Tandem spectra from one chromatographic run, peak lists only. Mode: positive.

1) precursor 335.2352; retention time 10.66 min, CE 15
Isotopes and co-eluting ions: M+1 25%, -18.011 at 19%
BEGIN PEAKS
1) 141.070;41
2) 143.086;37
3) 145.102;26
4) 155.085;57
5) 157.102;28
6) 159.120;31
7) 164.041;41
8) 165.051;46
9) 165.070;36
10) 165.091;25
11) 166.077;25
12) 169.101;55
13) 171.117;29
14) 179.086;42
15) 181.101;72
16) 183.117;40
17) 194.106;25
18) 195.117;36
19) 207.117;42
20) 209.134;50
21) 211.147;29
22) 221.129;36
23) 223.149;28
24) 235.146;53
25) 237.163;30
26) 317.227;77
27) 335.231;79
28) 335.238;100
END PEAKS

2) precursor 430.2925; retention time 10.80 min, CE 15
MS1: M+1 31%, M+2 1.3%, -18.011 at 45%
BEGIN PEAKS
1) 126.025;61
2) 131.087;61
3) 143.083;100
4) 145.101;52
5) 146.109;61
6) 168.093;62
7) 168.998;73
8) 169.101;79
9) 177.161;49
10) 181.103;59
11) 183.117;79
12) 185.133;88
13) 188.149;74
14) 205.099;48
15) 213.161;53
16) 220.097;49
17) 231.115;72
18) 235.145;57
19) 246.142;52
20) 250.106;96
21) 251.178;61
22) 264.170;62
23) 271.210;51
24) 277.097;49
25) 309.222;72
26) 337.249;90
27) 392.112;60
28) 413.356;52
END PEAKS

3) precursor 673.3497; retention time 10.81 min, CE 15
BEGIN PEAKS
1) 121.028;17
2) 126.052;9
3) 130.049;7
4) 133.054;7
5) 138.055;100
6) 144.068;7
7) 147.109;10
8) 152.032;7
9) 162.072;8
10) 168.066;26
11) 186.080;12
12) 195.962;8
13) 197.040;10
14) 198.042;6
15) 204.083;12
16) 205.161;6
17) 206.800;53
18) 245.132;11
19) 366.136;11
20) 366.145;10
21) 493.151;13
22) 515.054;17
23) 563.359;10
24) 584.933;8
25) 586.137;7
26) 594.239;6
27) 640.349;8
28) 673.348;27
END PEAKS

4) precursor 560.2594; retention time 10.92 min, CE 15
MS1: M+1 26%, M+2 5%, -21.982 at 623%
BEGIN PEAKS
1) 138.005;1
2) 184.090;1
3) 213.944;1
4) 448.043;1
5) 520.318;1
6) 542.250;4
7) 543.255;1
8) 560.260;100
END PEAKS

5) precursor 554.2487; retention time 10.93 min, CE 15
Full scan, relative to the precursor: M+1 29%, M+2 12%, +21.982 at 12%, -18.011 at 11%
BEGIN PEAKS
1) 248.026;6
2) 411.228;6
3) 429.233;5
4) 429.243;4
5) 430.243;5
6) 446.165;2
7) 482.203;3
8) 500.213;59
9) 501.206;5
10) 501.217;11
11) 502.215;5
12) 518.226;31
13) 519.229;6
14) 536.224;11
15) 536.235;39
16) 537.235;15
17) 538.240;4
18) 554.244;100
END PEAKS

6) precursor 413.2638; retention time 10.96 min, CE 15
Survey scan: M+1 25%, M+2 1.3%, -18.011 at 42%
BEGIN PEAKS
1) 116.017;7
2) 124.995;6
3) 128.062;6
4) 131.080;7
5) 133.100;9
6) 143.085;10
7) 144.079;6
8) 145.101;10
9) 155.083;12
10) 159.068;6
11) 159.078;6
12) 159.119;9
13) 161.137;6
14) 174.093;17
15) 175.146;10
16) 201.158;7
17) 216.100;7
18) 239.113;8
19) 252.178;6
20) 265.064;7
21) 283.145;9
22) 311.097;6
23) 321.242;6
24) 330.198;6
25) 351.249;10
26) 396.295;7
27) 399.342;7
28) 413.262;100
END PEAKS

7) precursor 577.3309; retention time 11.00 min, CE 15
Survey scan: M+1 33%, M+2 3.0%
BEGIN PEAKS
1) 137.072;3
2) 184.073;9
3) 349.316;4
4) 500.211;6
5) 502.224;11
6) 502.233;10
7) 503.231;4
8) 518.221;40
9) 518.233;11
10) 519.225;8
11) 519.234;4
12) 520.231;7
13) 520.244;6
14) 521.240;4
15) 536.222;22
16) 536.234;81
17) 537.234;12
18) 537.247;6
19) 538.245;14
20) 539.252;7
21) 542.280;3
22) 577.333;100
END PEAKS

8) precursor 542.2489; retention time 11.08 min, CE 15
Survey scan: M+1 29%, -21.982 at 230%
BEGIN PEAKS
1) 125.109;1
2) 149.060;1
3) 172.081;1
4) 200.039;1
5) 239.097;1
6) 297.125;1
7) 301.131;1
8) 315.133;1
9) 331.109;2
10) 399.470;1
11) 478.251;1
12) 493.933;1
13) 500.220;1
14) 500.233;1
15) 500.248;1
16) 524.240;4
17) 525.234;1
18) 525.252;1
19) 526.259;1
20) 526.355;1
21) 527.140;1
22) 542.249;100
END PEAKS

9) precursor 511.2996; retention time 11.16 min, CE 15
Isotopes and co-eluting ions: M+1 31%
BEGIN PEAKS
1) 109.099;1
2) 117.068;1
3) 131.086;1
4) 143.091;1
5) 145.101;1
6) 147.120;1
7) 157.100;1
8) 171.112;1
9) 183.114;1
10) 184.072;1
11) 184.090;1
12) 185.132;1
13) 187.148;1
14) 189.049;1
15) 199.145;1
16) 201.168;1
17) 267.208;1
18) 427.240;1
19) 437.221;1
20) 455.234;2
21) 495.270;1
22) 511.300;100
END PEAKS

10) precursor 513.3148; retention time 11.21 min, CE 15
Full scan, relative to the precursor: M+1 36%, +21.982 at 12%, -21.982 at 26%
BEGIN PEAKS
1) 108.014;15
2) 117.071;15
3) 126.022;23
4) 131.086;18
5) 135.118;13
6) 157.097;13
7) 159.119;17
8) 169.101;14
9) 173.132;12
10) 184.076;37
11) 187.145;14
12) 197.133;18
13) 209.133;12
14) 213.167;13
15) 217.153;14
16) 223.147;15
17) 259.205;12
18) 325.254;12
19) 335.233;26
20) 339.120;18
21) 353.241;28
22) 353.252;22
23) 371.258;16
24) 426.259;21
25) 451.281;22
26) 453.298;16
27) 462.267;18
28) 513.313;100
END PEAKS

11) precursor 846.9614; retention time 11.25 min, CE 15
BEGIN PEAKS
1) 110.072;77
2) 120.078;31
3) 129.102;72
4) 136.076;89
5) 337.250;28
6) 431.272;31
7) 521.598;27
8) 643.398;32
9) 656.206;31
10) 731.403;32
11) 737.025;26
12) 780.400;28
13) 787.995;36
14) 795.242;33
15) 800.278;33
16) 806.422;44
17) 811.680;100
18) 828.252;29
19) 828.516;46
20) 830.952;57
21) 832.289;42
22) 832.404;41
23) 832.992;29
24) 837.438;67
25) 837.857;48
26) 839.299;27
27) 841.488;26
28) 841.865;61
END PEAKS

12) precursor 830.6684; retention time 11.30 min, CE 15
BEGIN PEAKS
1) 120.080;42
2) 129.104;34
3) 162.097;27
4) 169.134;27
5) 184.074;100
6) 227.102;35
7) 295.949;35
8) 524.032;29
9) 609.254;52
10) 623.095;36
11) 650.125;59
12) 654.391;31
13) 699.764;36
14) 723.040;45
15) 723.887;32
16) 726.159;40
17) 749.812;31
18) 755.393;32
19) 770.534;27
20) 779.402;35
21) 781.102;28
22) 783.774;32
23) 803.760;30
24) 805.744;36
25) 813.424;28
26) 816.419;37
27) 822.086;45
28) 825.996;41
END PEAKS

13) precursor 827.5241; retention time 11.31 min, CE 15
BEGIN PEAKS
1) 104.052;31
2) 110.071;38
3) 120.081;82
4) 129.104;89
5) 136.074;49
6) 183.113;34
7) 184.074;38
8) 330.072;74
9) 544.262;31
10) 570.663;44
11) 626.642;32
12) 645.482;37
13) 716.489;62
14) 742.729;36
15) 763.652;58
16) 764.034;67
17) 769.467;36
18) 769.478;55
19) 780.184;31
20) 789.168;49
21) 789.403;40
22) 790.131;100
23) 794.562;33
24) 796.218;56
25) 802.701;36
26) 811.687;36
27) 813.499;37
28) 815.285;35
END PEAKS

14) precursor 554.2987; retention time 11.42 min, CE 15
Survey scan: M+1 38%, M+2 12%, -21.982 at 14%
BEGIN PEAKS
1) 165.008;4
2) 325.214;6
3) 419.210;6
4) 449.220;9
5) 451.236;30
6) 452.238;6
7) 467.232;100
8) 468.235;31
9) 469.226;5
10) 469.238;5
11) 554.299;24
END PEAKS

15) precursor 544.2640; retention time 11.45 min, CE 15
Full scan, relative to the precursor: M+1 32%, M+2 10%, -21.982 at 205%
BEGIN PEAKS
1) 526.250;1
2) 526.261;1
3) 527.258;1
4) 544.265;100
END PEAKS

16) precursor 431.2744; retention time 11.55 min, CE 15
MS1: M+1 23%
BEGIN PEAKS
1) 431.274;100
END PEAKS

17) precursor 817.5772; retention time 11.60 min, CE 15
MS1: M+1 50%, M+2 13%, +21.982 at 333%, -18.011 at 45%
BEGIN PEAKS
1) 120.083;32
2) 184.071;76
3) 237.136;29
4) 393.988;32
5) 416.691;37
6) 417.181;94
7) 418.197;29
8) 447.236;51
9) 513.988;31
10) 570.640;37
11) 634.321;34
12) 640.155;29
13) 720.883;29
14) 726.547;30
15) 727.313;36
16) 731.048;43
17) 732.372;28
18) 734.164;65
19) 744.355;60
20) 745.101;62
21) 750.129;36
22) 759.430;100
23) 759.705;45
24) 760.435;28
25) 763.772;42
26) 765.382;53
27) 773.229;33
28) 777.452;30
END PEAKS

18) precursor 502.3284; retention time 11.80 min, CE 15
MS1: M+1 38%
BEGIN PEAKS
1) 105.070;68
2) 128.063;35
3) 133.100;45
4) 141.072;36
5) 147.116;34
6) 148.002;41
7) 149.133;30
8) 159.113;31
9) 169.101;34
10) 173.130;48
11) 183.114;31
12) 187.146;35
13) 239.177;36
14) 271.177;30
15) 337.253;83
16) 423.250;56
17) 439.251;85
18) 441.332;50
19) 442.270;34
20) 443.242;44
21) 461.244;33
22) 467.244;31
23) 484.237;35
24) 484.251;34
25) 486.243;39
26) 486.270;53
27) 486.348;100
28) 487.266;40
END PEAKS

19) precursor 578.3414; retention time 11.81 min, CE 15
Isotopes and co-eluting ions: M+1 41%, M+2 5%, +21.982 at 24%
BEGIN PEAKS
1) 104.109;34
2) 117.073;18
3) 121.102;28
4) 142.098;15
5) 146.981;31
6) 155.010;75
7) 169.090;14
8) 184.073;28
9) 211.148;18
10) 247.247;14
11) 266.251;14
12) 272.161;17
13) 275.031;18
14) 303.253;15
15) 339.282;29
16) 339.288;84
17) 406.048;14
18) 418.879;23
19) 483.288;18
20) 493.335;17
21) 509.280;16
22) 521.223;39
23) 523.230;46
24) 523.242;100
25) 528.323;18
26) 541.255;14
27) 564.256;23
28) 578.348;24
END PEAKS

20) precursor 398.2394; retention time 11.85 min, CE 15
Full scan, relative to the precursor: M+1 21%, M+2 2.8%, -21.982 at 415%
BEGIN PEAKS
1) 179.034;1
2) 398.240;100
END PEAKS

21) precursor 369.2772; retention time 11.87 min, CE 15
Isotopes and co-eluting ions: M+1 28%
BEGIN PEAKS
1) 105.072;100
2) 107.082;50
3) 107.089;54
4) 117.068;47
5) 121.100;87
6) 129.070;61
7) 133.102;53
8) 143.085;66
9) 144.101;46
10) 145.102;63
11) 147.114;55
12) 159.114;51
13) 159.119;74
14) 168.089;67
15) 169.098;46
16) 173.098;76
17) 177.052;63
18) 179.036;73
19) 183.119;68
20) 184.076;82
21) 185.130;85
22) 187.147;73
23) 215.146;57
24) 225.164;51
25) 229.158;80
26) 333.215;64
27) 352.236;58
28) 353.246;57
END PEAKS

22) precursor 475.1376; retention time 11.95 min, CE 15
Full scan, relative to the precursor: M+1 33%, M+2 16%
BEGIN PEAKS
1) 109.101;4
2) 117.070;2
3) 119.083;2
4) 126.021;2
5) 129.070;2
6) 131.084;2
7) 143.085;2
8) 145.099;2
9) 146.098;2
10) 147.118;3
11) 157.104;3
12) 165.048;5
13) 171.116;4
14) 172.121;2
15) 183.112;2
16) 185.129;2
17) 197.133;2
18) 208.067;3
19) 223.148;3
20) 227.062;2
21) 237.064;2
22) 251.179;2
23) 353.199;2
24) 365.188;2
25) 392.099;2
26) 414.270;2
27) 460.260;3
28) 475.138;100
END PEAKS

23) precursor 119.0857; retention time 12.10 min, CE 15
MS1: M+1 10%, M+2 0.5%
BEGIN PEAKS
1) 105.072;100
END PEAKS

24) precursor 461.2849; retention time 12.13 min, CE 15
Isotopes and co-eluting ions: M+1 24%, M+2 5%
BEGIN PEAKS
1) 105.071;1
2) 117.070;1
3) 119.086;1
4) 126.019;1
5) 126.022;2
6) 133.101;1
7) 143.088;1
8) 145.102;1
9) 157.102;2
10) 159.117;1
11) 161.132;1
12) 165.048;2
13) 175.111;1
14) 183.116;1
15) 185.130;1
16) 199.148;2
17) 201.164;1
18) 209.133;2
19) 223.148;1
20) 227.141;2
21) 251.183;1
22) 254.200;1
23) 271.206;1
24) 295.243;1
25) 319.241;2
26) 337.252;2
27) 402.265;1
28) 461.285;100
END PEAKS

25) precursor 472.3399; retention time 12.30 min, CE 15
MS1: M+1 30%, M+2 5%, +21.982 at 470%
BEGIN PEAKS
1) 105.070;18
2) 122.106;11
3) 123.117;12
4) 130.084;11
5) 149.133;12
6) 157.100;22
7) 159.078;12
8) 159.117;15
9) 173.131;11
10) 177.126;14
11) 184.071;12
12) 184.076;18
13) 190.085;16
14) 203.132;16
15) 206.082;17
16) 213.970;12
17) 218.119;16
18) 234.111;13
19) 242.157;12
20) 243.207;13
21) 256.148;16
22) 285.183;15
23) 292.173;13
24) 312.193;15
25) 335.257;20
26) 417.235;11
27) 455.281;22
28) 472.344;100
END PEAKS

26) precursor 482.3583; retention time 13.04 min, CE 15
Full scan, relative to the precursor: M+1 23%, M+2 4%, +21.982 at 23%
BEGIN PEAKS
1) 104.107;100
2) 105.111;5
3) 125.000;38
4) 166.063;16
5) 184.073;68
6) 185.077;5
7) 482.358;58
END PEAKS

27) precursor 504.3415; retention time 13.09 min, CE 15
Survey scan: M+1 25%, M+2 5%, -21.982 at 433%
BEGIN PEAKS
1) 104.108;26
2) 105.070;5
3) 107.086;5
4) 121.103;4
5) 125.000;13
6) 163.014;11
7) 166.066;5
8) 184.074;18
9) 291.275;4
10) 334.308;14
11) 334.319;6
12) 335.310;6
13) 339.289;54
14) 347.292;4
15) 365.303;97
16) 366.307;26
17) 444.254;5
18) 445.266;100
19) 446.262;4
20) 446.275;15
21) 447.271;5
22) 485.202;8
23) 490.330;6
24) 504.341;91
END PEAKS

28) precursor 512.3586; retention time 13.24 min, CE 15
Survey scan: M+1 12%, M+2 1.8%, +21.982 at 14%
BEGIN PEAKS
1) 104.107;18
2) 125.000;22
3) 184.073;100
4) 185.076;21
5) 186.076;11
6) 493.343;4
7) 494.344;5
8) 512.358;10
END PEAKS

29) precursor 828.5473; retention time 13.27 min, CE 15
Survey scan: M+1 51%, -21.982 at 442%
BEGIN PEAKS
1) 146.982;7
2) 184.073;62
3) 623.501;9
4) 624.505;5
5) 645.481;100
6) 646.486;48
7) 647.481;4
8) 647.494;7
9) 769.474;50
10) 770.477;23
11) 771.477;9
12) 828.547;98
END PEAKS

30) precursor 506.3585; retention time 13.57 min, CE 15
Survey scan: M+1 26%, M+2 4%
BEGIN PEAKS
1) 106.990;3
2) 123.117;1
3) 125.000;14
4) 136.997;1
5) 137.001;1
6) 163.016;15
7) 164.020;1
8) 166.063;5
9) 181.027;2
10) 184.074;3
11) 311.295;3
12) 336.328;2
13) 367.317;7
14) 368.324;1
15) 447.285;18
16) 448.288;3
17) 449.289;1
18) 462.270;1
19) 506.358;100
END PEAKS

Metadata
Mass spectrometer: Waters SYNAPT G2-S
